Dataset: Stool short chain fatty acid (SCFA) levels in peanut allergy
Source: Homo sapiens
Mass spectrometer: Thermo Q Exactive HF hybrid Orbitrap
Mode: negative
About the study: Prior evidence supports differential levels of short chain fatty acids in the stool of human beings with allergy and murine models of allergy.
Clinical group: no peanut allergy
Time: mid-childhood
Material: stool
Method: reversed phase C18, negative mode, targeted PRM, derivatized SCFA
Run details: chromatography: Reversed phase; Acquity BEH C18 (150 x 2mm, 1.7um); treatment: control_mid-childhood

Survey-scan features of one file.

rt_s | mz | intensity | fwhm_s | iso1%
602 | 196.9465 | 1.0e4 | 4 | -
602 | 297.0620 | 6.4e3 | 6 | -
602 | 263.8896 | 4.1e3 | 13 | -
602 | 157.8712 | 5.9e3 | 4 | -
602 | 248.8911 | 4.1e3 | 4 | -
602 | 299.1602 | 1.2e4 | 7 | -
602 | 261.9199 | 4.5e3 | 4 | -
602 | 277.9066 | 4.1e3 | 5 | -
602 | 190.9483 | 1.9e4 | 10 | -
602 | 235.9907 | 7.7e3 | 2 | -
603 | 314.1517 | 1.0e4 | 3 | -
603 | 453.2863 | 5.9e3 | 2 | -
603 | 234.9341 | 4.9e3 | 55 | -
603 | 185.0425 | 4.1e3 | 17 | -
604 | 294.9857 | 4.8e3 | 24 | -
604 | 256.9391 | 6.0e3 | 11 | -
604 | 171.8309 | 4.8e3 | 4 | -
604 | 365.8893 | 4.6e3 | 19 | -
604 | 239.1287 | 4.4e3 | 41 | -
604 | 184.8951 | 4.3e3 | 19 | -
604 | 342.8216 | 1.4e4 | 5 | -
604 | 297.2444 | 5.4e3 | 5 | -
604 | 192.9451 | 3.8e3 | 9 | -
605 | 235.9901 | 7.8e3 | 4 | -
605 | 174.9963 | 5.6e3 | 4 | -
605 | 498.2901 | 1.8e4 | 3 | 32
605 | 338.8260 | 1.6e4 | 4 | -
605 | 325.2881 | 5.7e3 | 4 | -
605 | 150.9820 | 3.9e3 | 25 | -
605 | 157.8713 | 6.4e3 | 5 | -
605 | 328.1671 | 1.2e4 | 11 | -
606 | 217.9279 | 2.0e4 | 3 | -
606 | 324.0895 | 1.3e4 | 5 | -
606 | 329.9232 | 1.0e4 | 3 | -
606 | 256.1019 | 5.6e3 | 4 | -
606 | 222.8989 | 4.7e3 | 37 | -
606 | 161.9128 | 4.5e3 | 12 | -
606 | 215.9299 | 2.1e4 | 3 | -
606 | 331.9213 | 1.1e4 | 3 | -
606 | 343.1224 | 5.9e3 | 5 | -
606 | 325.0807 | 5.9e3 | 9 | -
606 | 186.9138 | 5.1e3 | 2 | -
606 | 427.8587 | 4.8e3 | 41 | -
606 | 334.8808 | 4.8e3 | 17 | -
606 | 297.0622 | 4.7e3 | 11 | -
606 | 423.1465 | 4.1e3 | 2 | -
607 | 339.1273 | 4.0e3 | 2 | -
607 | 207.0507 | 3.9e3 | 10 | -
607 | 330.0846 | 1.8e4 | 3 | -
607 | 341.0951 | 1.2e4 | 2 | -
607 | 399.2213 | 6.6e3 | 4 | -
607 | 363.8697 | 5.1e3 | 35 | -
607 | 410.8606 | 4.3e3 | 8 | -
607 | 444.0777 | 1.9e4 | 3 | -
607 | 202.0198 | 1.1e4 | 3 | -
607 | 444.0996 | 9.5e3 | 3 | -
607 | 368.1142 | 4.6e3 | 1 | -
607 | 252.8834 | 3.7e3 | 4 | -
608 | 432.8655 | 3.9e3 | 10 | -
608 | 222.9155 | 3.8e3 | 9 | -
608 | 165.0428 | 7.4e3 | 3 | -
608 | 289.0907 | 4.9e3 | 5 | -
608 | 351.9010 | 4.4e3 | 19 | -
608 | 196.9464 | 1.3e4 | 6 | -
608 | 489.8713 | 5.1e3 | 35 | -
609 | 378.0493 | 1.9e4 | 3 | -
609 | 361.9549 | 1.2e4 | 2 | -
609 | 363.9528 | 8.4e3 | 3 | -
609 | 157.8714 | 5.3e3 | 1 | -
609 | 159.8931 | 4.8e3 | 11 | -
609 | 225.9155 | 4.8e3 | 19 | -
609 | 299.1866 | 4.4e3 | 8 | -
609 | 309.8703 | 4.0e3 | 8 | -
609 | 248.8909 | 3.7e3 | 7 | -
609 | 179.8917 | 3.8e3 | 2 | -
609 | 156.8941 | 3.8e3 | 4 | -
609 | 269.1397 | 3.7e3 | 6 | -
609 | 235.9903 | 7.4e3 | 5 | -
609 | 325.2887 | 4.8e3 | 4 | -
610 | 171.8312 | 5.6e3 | 6 | -
610 | 157.8712 | 3.9e3 | 2 | -
610 | 405.2649 | 1.9e4 | 3 | 22
610 | 451.1308 | 4.4e3 | 4 | -
610 | 286.9123 | 4.3e3 | 15 | -
610 | 195.9241 | 4.2e3 | 2 | -
611 | 473.2525 | 7.8e3 | 3 | -
611 | 185.0813 | 4.4e3 | 39 | -
611 | 254.9058 | 4.1e3 | 21 | -
612 | 325.1119 | 7.4e3 | 4 | -
612 | 255.1061 | 6.2e3 | 5 | -
612 | 169.0863 | 4.7e3 | 10 | -
612 | 225.9155 | 3.8e3 | 6 | -
612 | 317.1086 | 4.7e3 | 3 | -
612 | 438.1172 | 4.6e3 | 2 | -
612 | 301.0580 | 9.0e3 | 3 | -
612 | 171.8311 | 5.7e3 | 4 | -
612 | 157.8715 | 5.2e3 | 3 | -
612 | 243.1237 | 5.7e3 | 14 | -
612 | 190.9483 | 4.7e3 | 4 | -
612 | 297.2441 | 4.2e3 | 10 | -
613 | 215.0095 | 2.0e4 | 3 | -
613 | 327.8594 | 4.5e3 | 4 | -
613 | 322.8934 | 3.7e3 | 7 | -
613 | 443.0961 | 5.7e3 | 3 | -
613 | 299.1324 | 4.2e3 | 3 | -
614 | 235.9903 | 8.1e3 | 4 | -
614 | 174.9964 | 5.6e3 | 8 | -
614 | 181.0156 | 4.2e3 | 8 | -
614 | 325.2884 | 5.7e3 | 4 | -
614 | 271.1917 | 6.0e3 | 10 | -
614 | 320.0502 | 1.6e4 | 3 | -
614 | 196.9464 | 1.1e4 | 2 | -
614 | 381.1356 | 7.7e3 | 5 | -
614 | 205.0866 | 6.1e3 | 7 | -
614 | 433.8369 | 5.8e3 | 17 | -
614 | 369.1380 | 4.6e3 | 8 | -
614 | 273.9235 | 4.3e3 | 12 | -
615 | 157.8715 | 4.7e3 | 2 | -
615 | 343.1588 | 3.8e3 | 5 | -
615 | 315.1443 | 5.4e3 | 4 | -
615 | 198.9661 | 4.3e3 | 3 | -
615 | 298.1528 | 3.9e3 | 2 | -
615 | 185.0061 | 3.8e3 | 13 | -
615 | 207.8778 | 3.8e3 | 1 | -
615 | 331.1917 | 5.6e3 | 3 | -
616 | 157.8713 | 4.6e3 | 2 | -
616 | 452.1847 | 4.6e3 | 3 | -
616 | 287.1867 | 4.2e3 | 3 | -
616 | 161.0348 | 1.3e4 | 3 | -
616 | 338.1917 | 1.1e4 | 3 | -
616 | 235.9902 | 8.1e3 | 3 | -
616 | 174.9963 | 5.5e3 | 4 | -
616 | 449.1504 | 4.7e3 | 2 | -
616 | 387.8757 | 4.0e3 | 27 | -
616 | 324.8824 | 3.9e3 | 10 | -
616 | 268.8686 | 3.8e3 | 5 | -
616 | 352.8724 | 3.8e3 | 3 | -
617 | 375.8444 | 3.7e3 | 4 | -
617 | 325.2882 | 5.9e3 | 4 | -
617 | 227.1287 | 3.7e3 | 6 | -
617 | 489.1016 | 4.1e3 | 2 | -
617 | 165.8936 | 4.1e3 | 12 | -
617 | 186.9137 | 4.0e3 | 5 | -
618 | 330.9588 | 1.4e4 | 3 | -
618 | 157.8714 | 5.4e3 | 2 | -
618 | 222.9833 | 4.4e3 | 4 | -
618 | 437.8489 | 3.9e3 | 6 | -
618 | 378.1114 | 1.2e4 | 3 | -
618 | 217.9626 | 1.2e4 | 3 | -
618 | 434.9392 | 5.7e3 | 1 | -
618 | 438.8742 | 5.2e3 | 69 | -
618 | 264.1184 | 1.5e4 | 3 | -
618 | 332.9559 | 5.1e3 | 3 | -
618 | 453.9268 | 4.3e3 | 2 | -
618 | 300.9193 | 3.9e3 | 2 | -
618 | 310.1240 | 1.2e4 | 3 | -
618 | 432.0855 | 6.6e3 | 4 | -
618 | 185.0813 | 5.1e3 | 11 | -
618 | 248.8910 | 4.1e3 | 4 | -
618 | 327.1140 | 4.0e3 | 2 | -
618 | 283.9471 | 3.8e3 | 13 | -
619 | 357.1380 | 1.4e4 | 8 | -
619 | 318.0926 | 1.2e4 | 3 | -
619 | 174.0013 | 5.0e3 | 30 | -
619 | 307.8752 | 4.4e3 | 25 | -
619 | 164.0345 | 3.7e3 | 3 | -
619 | 166.0502 | 1.3e4 | 11 | -
619 | 285.1710 | 6.1e3 | 3 | -
619 | 157.8713 | 5.1e3 | 2 | -
619 | 290.8988 | 4.5e3 | 13 | -
619 | 334.9115 | 3.9e3 | 10 | -
619 | 408.1205 | 6.6e3 | 3 | -
619 | 419.0753 | 5.7e3 | 3 | -
619 | 150.9460 | 4.7e3 | 3 | -
619 | 184.8951 | 3.8e3 | 15 | -
620 | 283.1012 | 4.7e3 | 12 | -
620 | 315.0738 | 5.7e3 | 2 | -
620 | 325.0803 | 5.9e3 | 10 | -
620 | 437.1081 | 5.8e3 | 3 | -
620 | 187.1334 | 4.6e3 | 21 | -
620 | 218.8534 | 4.3e3 | 12 | -
620 | 277.9066 | 4.1e3 | 16 | -
620 | 369.1206 | 3.9e3 | 2 | -
620 | 174.9257 | 3.8e3 | 2 | -
620 | 323.1152 | 1.8e4 | 3 | -
620 | 213.1493 | 8.4e3 | 6 | -
620 | 387.1148 | 4.0e3 | 3 | -
620 | 432.8655 | 3.9e3 | 2 | -
621 | 288.9533 | 3.8e3 | 2 | -
621 | 304.9176 | 8.4e3 | 14 | -
621 | 357.1557 | 4.9e3 | 6 | -
621 | 459.1345 | 4.8e3 | 3 | -
621 | 213.9138 | 3.9e3 | 3 | -
621 | 465.1510 | 1.6e4 | 3 | 26
621 | 425.1643 | 7.4e3 | 3 | -
621 | 171.8312 | 5.9e3 | 10 | -
621 | 157.8712 | 5.1e3 | 4 | -
621 | 387.1350 | 4.7e3 | 4 | -
621 | 353.1432 | 4.1e3 | 7 | -
621 | 186.9334 | 3.9e3 | 17 | -
622 | 269.0855 | 3.9e3 | 5 | -
622 | 411.1870 | 9.5e3 | 3 | -
622 | 471.2426 | 5.2e3 | 2 | -
622 | 269.1396 | 4.5e3 | 4 | -
622 | 186.9138 | 4.1e3 | 4 | -
622 | 327.1441 | 4.0e3 | 7 | -
622 | 159.1018 | 3.9e3 | 31 | -
623 | 323.0752 | 5.5e3 | 2 | -
623 | 315.1605 | 5.0e3 | 3 | -
623 | 221.0817 | 4.5e3 | 11 | -
623 | 337.8889 | 3.8e3 | 7 | -
623 | 209.0816 | 1.6e4 | 3 | -
623 | 215.0510 | 1.2e4 | 5 | -
623 | 352.9410 | 5.3e3 | 3 | -
623 | 225.9154 | 5.1e3 | 36 | -
623 | 327.2179 | 4.2e3 | 2 | -
623 | 218.8535 | 4.1e3 | 7 | -
623 | 345.8644 | 3.9e3 | 7 | -
623 | 215.1650 | 6.2e3 | 5 | -
623 | 173.1176 | 1.3e4 | 5 | -
623 | 325.0805 | 5.7e3 | 3 | -
623 | 171.8312 | 5.4e3 | 3 | -
623 | 350.8586 | 4.4e3 | 37 | -
624 | 243.1237 | 3.9e3 | 4 | -
624 | 371.1901 | 6.4e3 | 4 | -
624 | 261.1890 | 4.0e3 | 3 | -
624 | 363.8761 | 4.6e3 | 11 | -
625 | 493.0731 | 6.8e3 | 3 | -
625 | 322.8934 | 4.6e3 | 3 | -
625 | 240.9108 | 3.9e3 | 12 | -
625 | 254.9057 | 3.8e3 | 10 | -
625 | 379.0801 | 9.0e3 | 2 | -
625 | 250.0470 | 4.4e3 | 2 | -
625 | 157.8716 | 6.2e3 | 6 | -
625 | 174.9257 | 4.2e3 | 19 | -
626 | 214.8790 | 4.7e3 | 20 | -
626 | 321.9428 | 4.3e3 | 4 | -
626 | 171.8312 | 5.6e3 | 2 | -
626 | 387.1149 | 4.3e3 | 7 | -
626 | 176.9223 | 5.4e3 | 57 | -
626 | 357.1745 | 1.0e4 | 18 | -
626 | 191.1072 | 5.7e3 | 63 | -
626 | 363.8696 | 5.1e3 | 19 | -
626 | 179.8917 | 5.0e3 | 18 | -
626 | 420.1683 | 4.9e3 | 6 | -
626 | 437.8488 | 3.9e3 | 9 | -
627 | 235.9902 | 8.3e3 | 14 | -
627 | 171.8309 | 5.3e3 | 2 | -
627 | 466.8743 | 4.0e3 | 7 | -
628 | 162.0188 | 5.4e3 | 32 | -
628 | 410.8606 | 3.9e3 | 10 | -
628 | 252.8835 | 4.3e3 | 15 | -
628 | 299.1866 | 8.0e3 | 6 | -
628 | 448.1139 | 7.7e3 | 3 | -
628 | 325.0829 | 5.3e3 | 2 | -
628 | 417.9254 | 4.4e3 | 16 | -
628 | 174.9153 | 3.9e3 | 2 | -
628 | 274.8857 | 4.5e3 | 13 | -
628 | 327.2177 | 3.9e3 | 3 | -
628 | 366.8751 | 3.8e3 | 5 | -
629 | 334.1208 | 2.0e4 | 3 | 14
629 | 171.8308 | 5.8e3 | 9 | -
629 | 221.0817 | 5.8e3 | 8 | -
629 | 259.8560 | 4.4e3 | 3 | -
629 | 447.1274 | 8.5e3 | 3 | -
629 | 319.1554 | 6.2e3 | 4 | -
629 | 341.1429 | 4.3e3 | 6 | -
629 | 248.8911 | 3.9e3 | 2 | -
630 | 160.8919 | 5.6e3 | 28 | -
630 | 273.9235 | 4.0e3 | 10 | -
630 | 371.1901 | 7.1e3 | 3 | -
630 | 150.9460 | 4.1e3 | 9 | -
630 | 249.0303 | 4.1e3 | 24 | -
630 | 213.9138 | 3.8e3 | 6 | -
631 | 393.1357 | 7.3e3 | 6 | -
631 | 369.1379 | 9.2e3 | 3 | -
631 | 213.0554 | 5.5e3 | 2 | -
631 | 288.9533 | 3.9e3 | 9 | -
632 | 185.0061 | 4.7e3 | 8 | -
632 | 253.1446 | 4.2e3 | 5 | -
632 | 343.1755 | 4.3e3 | 4 | -
633 | 289.1060 | 1.2e4 | 4 | -
633 | 221.1181 | 6.9e3 | 5 | -
633 | 449.1232 | 6.5e3 | 3 | -
633 | 357.0936 | 5.8e3 | 3 | -
633 | 367.0798 | 5.1e3 | 2 | -
634 | 325.2874 | 7.4e3 | 3 | -
634 | 174.9964 | 5.7e3 | 17 | -
634 | 327.2178 | 4.5e3 | 2 | -
634 | 235.9902 | 7.9e3 | 3 | -
634 | 234.1580 | 4.9e3 | 34 | -
634 | 187.9338 | 4.4e3 | 31 | -
634 | 324.8824 | 4.0e3 | 19 | -
635 | 157.8713 | 4.6e3 | 1 | -
635 | 437.8486 | 3.9e3 | 2 | -
635 | 388.8590 | 3.8e3 | 5 | -
635 | 347.0570 | 4.6e3 | 2 | -
635 | 171.0267 | 4.0e3 | 9 | -
635 | 235.8618 | 8.5e3 | 10 | -
635 | 248.8907 | 4.3e3 | 5 | -
635 | 323.9007 | 4.1e3 | 4 | -
636 | 325.0802 | 7.5e3 | 8 | -
636 | 222.8989 | 4.0e3 | 5 | -
636 | 466.8743 | 3.9e3 | 9 | -
636 | 241.1445 | 6.0e3 | 5 | -
636 | 241.9136 | 5.3e3 | 29 | -
636 | 210.9833 | 4.5e3 | 65 | -
636 | 343.1587 | 4.0e3 | 24 | -
636 | 214.8790 | 3.8e3 | 4 | -
636 | 304.9176 | 6.9e3 | 7 | -
636 | 313.1755 | 4.4e3 | 3 | -
636 | 273.9235 | 3.9e3 | 7 | -
636 | 327.8593 | 3.7e3 | 11 | -
637 | 285.0969 | 6.7e3 | 3 | -
637 | 185.0813 | 4.9e3 | 20 | -
637 | 160.8918 | 4.2e3 | 2 | -
637 | 351.0886 | 1.3e4 | 4 | -
637 | 372.1759 | 1.1e4 | 3 | -
637 | 495.3179 | 1.0e4 | 13 | -
637 | 307.8751 | 4.2e3 | 23 | -
637 | 156.8941 | 4.0e3 | 2 | -
637 | 171.8312 | 7.6e3 | 11 | -
637 | 397.2264 | 6.1e3 | 9 | -
637 | 174.9963 | 5.4e3 | 17 | -
637 | 291.8840 | 4.8e3 | 21 | -
637 | 185.0061 | 4.3e3 | 3 | -
637 | 188.8870 | 3.8e3 | 4 | -
637 | 270.0886 | 2.1e4 | 3 | 18
637 | 250.1197 | 7.9e3 | 3 | -
637 | 395.1899 | 6.7e3 | 4 | -
637 | 295.8819 | 4.3e3 | 4 | -
637 | 204.9365 | 4.1e3 | 17 | -
637 | 341.1429 | 3.7e3 | 2 | -
638 | 453.2862 | 2.0e4 | 3 | 26
638 | 305.1185 | 2.0e4 | 2 | 20
638 | 419.1116 | 1.1e4 | 2 | -
638 | 240.9108 | 3.8e3 | 11 | -
638 | 451.1308 | 4.7e3 | 15 | -
639 | 315.0580 | 8.9e3 | 3 | -
639 | 311.1325 | 1.3e4 | 14 | 21
639 | 284.9249 | 4.5e3 | 34 | -
639 | 254.9057 | 4.4e3 | 4 | -
639 | 341.1960 | 4.1e3 | 15 | -
639 | 297.0473 | 9.0e3 | 3 | -
640 | 297.2428 | 8.7e3 | 2 | -
640 | 235.9900 | 8.1e3 | 11 | -
640 | 325.2884 | 7.5e3 | 5 | -
640 | 243.1601 | 1.7e4 | 3 | -
640 | 290.1976 | 5.1e3 | 8 | -
640 | 311.8521 | 4.9e3 | 22 | -
640 | 209.8334 | 4.6e3 | 28 | -
640 | 186.9137 | 4.4e3 | 20 | -
640 | 339.1814 | 4.2e3 | 3 | -
641 | 449.1196 | 6.6e3 | 3 | -
641 | 409.1328 | 4.9e3 | 2 | -
641 | 376.1128 | 4.6e3 | 2 | -
641 | 280.0441 | 8.8e3 | 3 | -
641 | 398.0972 | 6.4e3 | 3 | -
641 | 283.9471 | 5.0e3 | 19 | -
641 | 427.1013 | 4.7e3 | 1 | -
641 | 377.1586 | 4.0e3 | 4 | -
641 | 195.9244 | 3.9e3 | 9 | -
641 | 309.1709 | 2.2e4 | 3 | 20
641 | 157.8714 | 5.9e3 | 9 | -
641 | 265.1811 | 5.9e3 | 3 | -
641 | 397.2269 | 5.8e3 | 9 | -
641 | 201.9319 | 4.8e3 | 26 | -
641 | 214.8790 | 4.8e3 | 5 | -
641 | 262.1922 | 4.8e3 | 3 | -
641 | 154.9319 | 4.4e3 | 7 | -
641 | 277.9066 | 4.1e3 | 8 | -
642 | 199.9358 | 3.9e3 | 7 | -
642 | 375.1817 | 7.7e3 | 3 | -
642 | 325.0826 | 6.5e3 | 2 | -
642 | 160.9146 | 4.3e3 | 10 | -
642 | 297.0642 | 9.4e3 | 2 | -
642 | 235.8631 | 6.6e3 | 2 | -
642 | 342.1827 | 1.5e4 | 17 | -
642 | 175.8865 | 4.1e3 | 3 | -
642 | 159.1018 | 4.1e3 | 11 | -
643 | 171.8311 | 8.7e3 | 3 | -
643 | 214.9088 | 5.0e3 | 11 | -
643 | 297.2437 | 1.2e4 | 5 | -
643 | 325.2882 | 7.9e3 | 5 | -
643 | 387.8757 | 5.2e3 | 38 | -
643 | 210.9832 | 4.9e3 | 8 | -
643 | 288.9534 | 4.1e3 | 15 | -
643 | 186.9334 | 4.8e3 | 16 | -
643 | 264.8594 | 3.8e3 | 3 | -
643 | 207.1023 | 1.6e4 | 5 | -
643 | 345.8644 | 3.9e3 | 21 | -
644 | 369.1379 | 3.8e3 | 8 | -
644 | 387.1148 | 4.2e3 | 14 | -
644 | 388.8589 | 4.0e3 | 3 | -
644 | 204.9365 | 3.8e3 | 10 | -
644 | 299.1601 | 2.2e4 | 8 | -
644 | 152.0218 | 8.4e3 | 4 | -
644 | 279.1802 | 4.4e3 | 9 | -
644 | 222.8989 | 4.0e3 | 10 | -
644 | 322.9140 | 3.8e3 | 10 | -
